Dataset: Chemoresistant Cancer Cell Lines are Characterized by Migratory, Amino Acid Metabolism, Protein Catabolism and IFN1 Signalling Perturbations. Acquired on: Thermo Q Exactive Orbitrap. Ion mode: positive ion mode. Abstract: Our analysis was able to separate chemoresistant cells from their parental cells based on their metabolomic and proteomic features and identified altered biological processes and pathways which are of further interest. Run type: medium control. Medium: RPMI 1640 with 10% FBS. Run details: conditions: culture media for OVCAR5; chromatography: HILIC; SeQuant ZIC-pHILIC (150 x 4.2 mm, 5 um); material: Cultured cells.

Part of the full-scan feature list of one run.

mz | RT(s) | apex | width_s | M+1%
103.9514 | 479 | 5.8e5 | 14 | -
316.2848 | 479 | 5.5e5 | 5 | -
144.9595 | 480 | 2.4e6 | 6 | -
172.1162 | 480 | 6.5e5 | 41 | -
229.0820 | 480 | 5.8e5 | 16 | -
233.1577 | 481 | 1.5e6 | 14 | -
221.0347 | 481 | 7.1e5 | 6 | -
256.2997 | 481 | 6.7e5 | 13 | -
250.0509 | 482 | 1.7e6 | 31 | -
139.0503 | 482 | 6.4e5 | 5 | -
303.9679 | 482 | 5.5e5 | 6 | -
118.0824 | 482 | 5.0e5 | 8 | -
138.0663 | 482 | 4.8e5 | 11 | -
312.1302 | 483 | 6.4e5 | 11 | -
232.1907 | 483 | 5.5e5 | 8 | -
283.1035 | 484 | 3.2e6 | 14 | -
151.0616 | 484 | 2.3e6 | 13 | -
413.2888 | 484 | 9.3e5 | 21 | -
206.0810 | 485 | 3.4e6 | 15 | -
145.0014 | 485 | 2.5e6 | 15 | -
410.1380 | 485 | 1.8e6 | 15 | -
246.8763 | 485 | 7.9e5 | 29 | -
419.0572 | 486 | 6.1e5 | 15 | -
145.0108 | 486 | 6.0e5 | 5 | -
445.1654 | 487 | 6.8e5 | 22 | -
125.9535 | 487 | 6.5e5 | 11 | -
207.0854 | 488 | 6.3e5 | 12 | -
113.0708 | 488 | 5.6e5 | 18 | -
166.9802 | 489 | 7.9e5 | 35 | -
144.9596 | 490 | 2.9e6 | 5 | -
332.1219 | 490 | 1.1e6 | 18 | -
162.0548 | 490 | 8.6e5 | 15 | -
326.8230 | 490 | 5.7e5 | 19 | -
244.8783 | 491 | 1.6e6 | 36 | -
142.0861 | 491 | 1.0e6 | 19 | -
221.0346 | 491 | 7.9e5 | 20 | -
217.0334 | 492 | 1.2e6 | 35 | -
160.0966 | 492 | 1.1e6 | 18 | -
128.9534 | 492 | 7.7e5 | 28 | -
329.8444 | 493 | 4.7e5 | 11 | -
